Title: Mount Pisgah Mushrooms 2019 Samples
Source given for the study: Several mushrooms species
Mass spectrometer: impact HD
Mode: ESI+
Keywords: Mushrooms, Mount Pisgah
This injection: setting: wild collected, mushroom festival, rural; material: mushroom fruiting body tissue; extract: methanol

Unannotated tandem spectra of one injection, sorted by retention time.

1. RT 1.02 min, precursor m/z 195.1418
major [>40%]: 70.033
moderate [10-40%]: 112.061
minor [<10%]: 137.047 / 164.060

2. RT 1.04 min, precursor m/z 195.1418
major [>40%]: 70.033
moderate [10-40%]: 112.061
minor [<10%]: 119.035 / 122.035 / 137.048 / 164.059

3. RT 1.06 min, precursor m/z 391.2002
major [>40%]: 230.123
moderate [10-40%]: 164.086 / 212.110 / 216.106 / 231.124 / 307.154 / 309.170 / 355.178
minor [<10%]: 86.067 / 116.045 / 128.082 / 138.031 / 165.087 / 188.050 / 194.099 / 195.141 / 210.095 / 213.117 / 229.140 / 242.086 / 248.134 / 308.159 / 337.164 / 339.182 / 356.181 / 357.193 / 373.186

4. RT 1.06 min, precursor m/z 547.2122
major [>40%]: 188.052
moderate [10-40%]: 146.037 / 205.079
minor [<10%]: 144.058 / 159.070 / 189.054

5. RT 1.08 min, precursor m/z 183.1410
major [>40%]: 70.033
moderate [10-40%]: 84.999 / 123.065 / 136.018 / 138.036 / 150.080 / 181.041
minor [<10%]: 65.005 / 71.034 / 79.026 / 82.038 / 93.009 / 94.038 / 95.033 / 97.941 / 98.067 / 109.049 / 110.040 / 111.017 / 113.937 / 121.057 / 128.035 / 129.046 / 134.052 / 136.050 / 137.033 / 140.082 / 145.062 / 151.015 / 152.097 / 154.026 / 164.047 / 167.060

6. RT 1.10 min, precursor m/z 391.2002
major [>40%]: 230.122
moderate [10-40%]: 164.085 / 212.112 / 216.106 / 231.126 / 307.154 / 309.171 / 355.177
minor [<10%]: 86.067 / 98.069 / 112.014 / 116.045 / 128.081 / 129.041 / 150.069 / 168.081 / 194.098 / 198.094 / 213.114 / 229.138 / 242.089 / 248.133 / 308.156 / 339.178 / 356.181 / 357.193 / 373.188 / 391.201

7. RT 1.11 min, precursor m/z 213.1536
major [>40%]: 70.034
moderate [10-40%]: 94.036 / 100.049 / 112.060 / 120.053 / 122.034 / 135.020 / 154.063 / 164.060
minor [<10%]: 77.008 / 80.020 / 84.931 / 84.999 / 91.024 / 94.983 / 95.026 / 98.948 / 105.017 / 109.004 / 109.054 / 110.032 / 119.035 / 121.051 / 122.058 / 128.051 / 133.051 / 134.032 / 136.050 / 137.049 / 138.078 / 144.056 / 151.099 / 162.080 / 168.088 / 170.075 / 196.078

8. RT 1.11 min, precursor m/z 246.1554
major [>40%]: 84.999
moderate [10-40%]: 156.058 / 182.041 / 187.072 / 189.084 / 200.051 / 214.078 / 244.093 / 246.158
minor [<10%]: 72.050 / 84.017 / 86.068 / 91.026 / 118.040 / 120.057 / 129.054 / 132.057 / 144.078 / 145.057 / 146.042 / 149.038 / 151.021 / 158.040 / 159.069 / 162.032 / 170.075 / 171.080 / 174.069 / 176.050 / 178.064 / 185.093 / 188.054 / 198.084 / 205.080 / 215.087 / 228.059

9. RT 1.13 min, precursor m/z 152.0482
major [>40%]: 92.021 / 152.048
moderate [10-40%]: 65.006 / 93.028 / 110.033 / 120.019 / 122.035
minor [<10%]: 66.013 / 94.035 / 109.025 / 138.031 / 150.034

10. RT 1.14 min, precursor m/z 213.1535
major [>40%]: 70.033
moderate [10-40%]: 112.061 / 122.035 / 138.080 / 151.099 / 162.082
minor [<10%]: 80.019 / 82.023 / 85.035 / 91.024 / 92.021 / 94.037 / 94.982 / 98.949 / 100.048 / 105.043 / 110.032 / 121.042 / 123.039 / 128.050 / 133.048 / 134.033 / 134.066 / 135.022 / 135.069 / 136.074 / 138.032 / 144.058 / 152.045 / 154.062 / 164.061 / 166.026 / 168.089 / 180.047 / 196.083 / 198.088

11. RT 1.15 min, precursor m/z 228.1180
major [>40%]: 196.089
moderate [10-40%]: 70.033 / 116.045 / 228.118
minor [<10%]: 86.067 / 95.032 / 136.052 / 154.064 / 197.092

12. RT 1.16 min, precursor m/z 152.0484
major [>40%]: 92.021 / 152.048
moderate [10-40%]: 93.028 / 110.033
minor [<10%]: 94.036 / 108.054 / 110.057 / 120.018 / 122.035 / 138.030

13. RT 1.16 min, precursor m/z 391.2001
major [>40%]: 230.123
moderate [10-40%]: 164.086 / 212.110 / 216.106 / 231.126 / 307.153 / 309.169 / 355.178
minor [<10%]: 86.067 / 116.044 / 128.082 / 150.069 / 170.060 / 170.097 / 182.099 / 184.078 / 194.063 / 194.099 / 196.088 / 196.113 / 198.094 / 213.116 / 229.139 / 242.087 / 248.136 / 308.155 / 337.166 / 339.181 / 356.182 / 357.191 / 373.188

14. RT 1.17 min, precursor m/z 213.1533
major [>40%]: 70.033
moderate [10-40%]: 94.036 / 112.061 / 122.034 / 154.065 / 164.062
minor [<10%]: 67.022 / 95.032 / 96.015 / 96.051 / 97.036 / 98.945 / 100.049 / 107.053 / 108.052 / 119.036 / 123.072 / 124.049 / 126.067 / 133.051 / 137.049 / 138.078 / 144.056 / 147.032 / 150.071 / 151.101 / 158.047 / 162.083 / 166.068 / 171.069 / 180.046 / 181.086 / 193.114 / 196.084 / 198.083 / 211.123

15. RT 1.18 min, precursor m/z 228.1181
major [>40%]: 196.089
moderate [10-40%]: 70.033 / 136.052 / 228.118
minor [<10%]: 86.067 / 95.032 / 116.044 / 154.064 / 197.093

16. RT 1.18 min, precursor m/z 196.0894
major [>40%]: 196.089
moderate [10-40%]: 119.035 / 122.035 / 137.048 / 154.039 / 164.060
minor [<10%]: 67.022 / 70.034 / 77.008 / 80.019 / 92.021 / 94.010 / 94.037 / 94.995 / 95.022 / 105.016 / 108.051 / 109.047 / 111.028 / 120.020 / 120.042 / 121.049 / 122.010 / 127.063 / 135.032 / 135.067 / 136.039 / 136.062 / 146.047 / 147.033 / 154.062 / 155.041 / 162.046 / 165.045 / 165.064 / 179.061

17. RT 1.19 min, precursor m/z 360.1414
major [>40%]: 84.999 / 97.001 / 127.013 / 145.026
moderate [10-40%]: 70.033 / 109.002 / 115.013 / 136.039 / 196.089
minor [<10%]: 81.003 / 86.068 / 99.016 / 100.996 / 103.010 / 110.045 / 130.023 / 132.075 / 142.063 / 146.031 / 156.054 / 158.064 / 163.039 / 164.089 / 167.062 / 168.081 / 170.039 / 172.050 / 176.058 / 181.076 / 197.054 / 219.000 / 227.101 / 237.067 / 298.086 / 298.109 / 298.148

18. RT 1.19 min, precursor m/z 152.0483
major [>40%]: 92.020 / 152.048
moderate [10-40%]: 93.029 / 110.033 / 120.019 / 122.035
minor [<10%]: 65.009 / 94.037 / 109.027 / 110.057 / 125.024 / 138.030

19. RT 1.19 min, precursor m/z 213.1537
major [>40%]: 70.033
moderate [10-40%]: 95.021 / 112.062 / 122.033 / 154.064
minor [<10%]: 77.007 / 79.024 / 84.015 / 84.929 / 94.037 / 96.018 / 98.947 / 100.048 / 106.039 / 108.018 / 119.035 / 120.057 / 121.048 / 134.032 / 136.051 / 136.075 / 137.047 / 137.076 / 144.063 / 145.053 / 151.099 / 152.045 / 154.040 / 162.081 / 164.060 / 174.081 / 179.062 / 180.045 / 180.069 / 193.114 / 196.082

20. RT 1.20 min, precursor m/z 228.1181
major [>40%]: 196.089
moderate [10-40%]: 70.033 / 154.064 / 228.118
minor [<10%]: 86.068 / 95.032 / 116.045 / 136.052 / 197.093

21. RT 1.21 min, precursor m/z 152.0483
major [>40%]: 92.021 / 152.048
moderate [10-40%]: 93.028 / 110.033 / 138.031
minor [<10%]: 94.033 / 109.049 / 110.058 / 111.027 / 120.018 / 122.033 / 123.039 / 123.064 / 135.069 / 150.033

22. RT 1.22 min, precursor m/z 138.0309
major [>40%]: 78.003 / 138.031
moderate [10-40%]: 79.012 / 96.016 / 108.018 / 119.010 / 124.013
minor [<10%]: 80.018 / 91.026 / 94.010 / 95.008 / 96.989 / 126.005 / 136.015 / 136.038

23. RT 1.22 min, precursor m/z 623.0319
major [>40%]: 540.003 / 623.032
moderate [10-40%]: 393.964 / 415.967 / 455.983 / 475.992 / 477.985 / 558.015
minor [<10%]: 289.932 / 331.942 / 333.940 / 351.947 / 395.961 / 413.971 / 541.005

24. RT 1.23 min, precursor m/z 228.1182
major [>40%]: 196.089
moderate [10-40%]: 70.033 / 228.118
minor [<10%]: 86.067 / 95.032 / 116.045 / 136.052 / 154.064 / 197.092

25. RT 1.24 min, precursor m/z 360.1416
major [>40%]: 84.999 / 127.014 / 145.027
moderate [10-40%]: 70.034 / 86.002 / 86.065 / 87.014 / 97.001 / 99.016 / 109.002 / 115.012 / 132.078 / 136.036 / 140.049 / 150.079 / 156.055 / 163.038 / 196.090
minor [<10%]: 69.001 / 102.027 / 116.044 / 120.041 / 146.030 / 154.065 / 172.054 / 199.064 / 201.080 / 201.105 / 203.087 / 210.070 / 227.088 / 228.120 / 229.098 / 236.110 / 343.136 / 360.136

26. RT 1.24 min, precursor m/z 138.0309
major [>40%]: 138.031
moderate [10-40%]: 78.003 / 79.012 / 96.015
minor [<10%]: 80.020 / 91.027 / 93.029 / 108.017 / 109.025 / 111.013 / 119.010 / 120.015 / 124.016 / 125.047 / 136.015

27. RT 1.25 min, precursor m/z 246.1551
major [>40%]: 84.999
moderate [10-40%]: 86.066 / 144.080 / 187.070 / 244.096 / 246.155
minor [<10%]: 70.034 / 82.036 / 105.043 / 118.039 / 122.068 / 132.056 / 137.037 / 138.078 / 144.059 / 145.054 / 145.079 / 146.037 / 159.074 / 160.050 / 163.099 / 170.041 / 173.087 / 175.043 / 176.052 / 178.066 / 188.054 / 189.048 / 193.052 / 202.069 / 214.078 / 215.063 / 215.093 / 216.048 / 216.095 / 229.064

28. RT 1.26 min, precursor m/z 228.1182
major [>40%]: 196.089
moderate [10-40%]: 70.033 / 228.118
minor [<10%]: 86.067 / 95.032 / 116.045 / 127.026 / 136.051 / 154.064 / 197.092

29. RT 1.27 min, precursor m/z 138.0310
major [>40%]: 78.004 / 138.031
moderate [10-40%]: 79.010 / 96.015 / 108.017
minor [<10%]: 80.020 / 91.028 / 91.996 / 106.001 / 109.025 / 124.014 / 136.017

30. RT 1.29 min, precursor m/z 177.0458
major [>40%]: 122.034 / 150.032 / 168.045
moderate [10-40%]: 118.003 / 177.046
minor [<10%]: 78.004 / 92.020 / 103.028 / 106.002 / 107.009 / 117.022 / 119.010 / 120.018 / 120.056 / 123.037 / 130.041 / 135.008 / 148.053 / 151.036 / 169.048

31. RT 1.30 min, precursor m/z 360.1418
major [>40%]: 84.999 / 127.014 / 145.026
moderate [10-40%]: 86.068 / 97.001 / 99.015 / 109.002 / 110.045 / 115.014 / 116.044 / 140.049 / 163.039 / 196.090 / 227.089
minor [<10%]: 70.034 / 91.024 / 102.027 / 125.046 / 129.077 / 138.030 / 142.063 / 160.057 / 162.032 / 173.059 / 176.053 / 185.073 / 213.088 / 220.043 / 236.076 / 242.078 / 245.114 / 251.091 / 257.116 / 264.107 / 271.091 / 300.119

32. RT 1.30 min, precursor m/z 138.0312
major [>40%]: 78.003 / 138.030
moderate [10-40%]: 79.011 / 96.016 / 108.018 / 124.014
minor [<10%]: 82.034 / 95.010 / 119.007 / 121.013

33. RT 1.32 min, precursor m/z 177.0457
major [>40%]: 122.035 / 150.032 / 168.045
moderate [10-40%]: 118.002 / 177.046
minor [<10%]: 77.007 / 90.005 / 92.020 / 94.036 / 95.026 / 103.026 / 106.002 / 107.010 / 109.049 / 117.019 / 118.026 / 119.011 / 120.019 / 120.055 / 123.037 / 130.041 / 135.007 / 147.043 / 148.053 / 169.047

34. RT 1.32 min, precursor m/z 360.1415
major [>40%]: 84.999 / 97.000 / 127.014 / 145.027 / 196.090
moderate [10-40%]: 70.034 / 86.067 / 99.017 / 109.001 / 130.027 / 140.046 / 163.037 / 170.093
minor [<10%]: 84.015 / 110.003 / 112.061 / 115.013 / 129.077 / 132.077 / 136.052 / 144.055 / 146.034 / 170.041 / 174.034 / 197.092 / 198.083 / 201.102 / 204.045 / 212.071 / 214.090 / 215.126 / 222.070 / 229.134 / 280.071 / 358.139 / 358.191

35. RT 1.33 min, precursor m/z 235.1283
major [>40%]: 175.103 / 235.128
moderate [10-40%]: 147.068 / 176.107 / 177.118 / 203.100
minor [<10%]: 70.034 / 94.037 / 108.055 / 121.051 / 122.035 / 123.066 / 124.051 / 126.066 / 136.051 / 137.083 / 148.054 / 148.074 / 175.070 / 204.104 / 205.115

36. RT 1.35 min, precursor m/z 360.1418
major [>40%]: 84.998 / 127.014 / 145.026
moderate [10-40%]: 70.033 / 97.001 / 109.001 / 112.059 / 196.090
minor [<10%]: 72.050 / 84.015 / 86.004 / 86.068 / 99.015 / 102.028 / 128.016 / 130.040 / 132.077 / 140.048 / 150.074 / 163.040 / 176.050 / 180.063 / 181.079 / 183.095 / 187.071 / 189.091 / 198.077 / 199.163 / 200.078 / 200.111 / 209.075 / 215.125 / 237.153 / 269.104 / 281.146 / 358.142

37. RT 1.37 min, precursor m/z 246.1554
major [>40%]: 84.999 / 187.068
moderate [10-40%]: 86.067 / 144.081 / 146.038 / 188.052 / 215.063 / 244.092
minor [<10%]: 110.046 / 115.028 / 118.039 / 133.075 / 135.067 / 136.065 / 144.057 / 146.076 / 156.057 / 158.042 / 159.071 / 160.051 / 163.099 / 168.054 / 174.070 / 176.052 / 180.084 / 182.044 / 184.065 / 185.084 / 188.092 / 189.119 / 202.065 / 203.066 / 203.088 / 230.064 / 232.070 / 246.156

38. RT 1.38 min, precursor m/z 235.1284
major [>40%]: 175.103 / 235.128
moderate [10-40%]: 136.051 / 137.082 / 177.119 / 203.100
minor [<10%]: 70.033 / 91.026 / 94.035 / 95.033 / 95.057 / 103.028 / 108.053 / 109.047 / 120.057 / 122.036 / 123.067 / 126.066 / 132.056 / 134.036 / 134.074 / 135.060 / 147.069 / 148.051 / 148.078 / 151.102 / 160.052 / 175.067 / 176.051 / 176.108 / 178.065 / 186.070 / 204.103 / 205.114 / 216.085

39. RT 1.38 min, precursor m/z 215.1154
major [>40%]: 70.033 / 91.025 / 144.057
moderate [10-40%]: 112.058 / 121.050 / 150.080 / 154.041 / 155.047 / 170.076 / 182.109 / 197.090 / 199.105
minor [<10%]: 71.035 / 83.020 / 84.929 / 94.037 / 95.033 / 103.024 / 104.026 / 106.046 / 115.030 / 127.029 / 130.025 / 136.050 / 138.029 / 138.081 / 143.048 / 153.038 / 156.045 / 158.906 / 165.043 / 170.043 / 173.051 / 196.087 / 198.086 / 200.104

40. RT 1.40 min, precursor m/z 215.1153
major [>40%]: 70.034 / 144.057
moderate [10-40%]: 77.007 / 85.035 / 91.025 / 94.036 / 95.021 / 112.059 / 115.027 / 120.019 / 121.050 / 150.078 / 152.048 / 154.042 / 155.040 / 157.055 / 182.109 / 196.079 / 197.088 / 199.103 / 200.108
minor [<10%]: 84.015 / 100.047 / 103.025 / 105.016 / 117.046 / 127.028 / 130.042 / 143.048 / 153.037 / 154.101 / 168.079 / 170.076 / 183.112 / 187.055 / 198.081
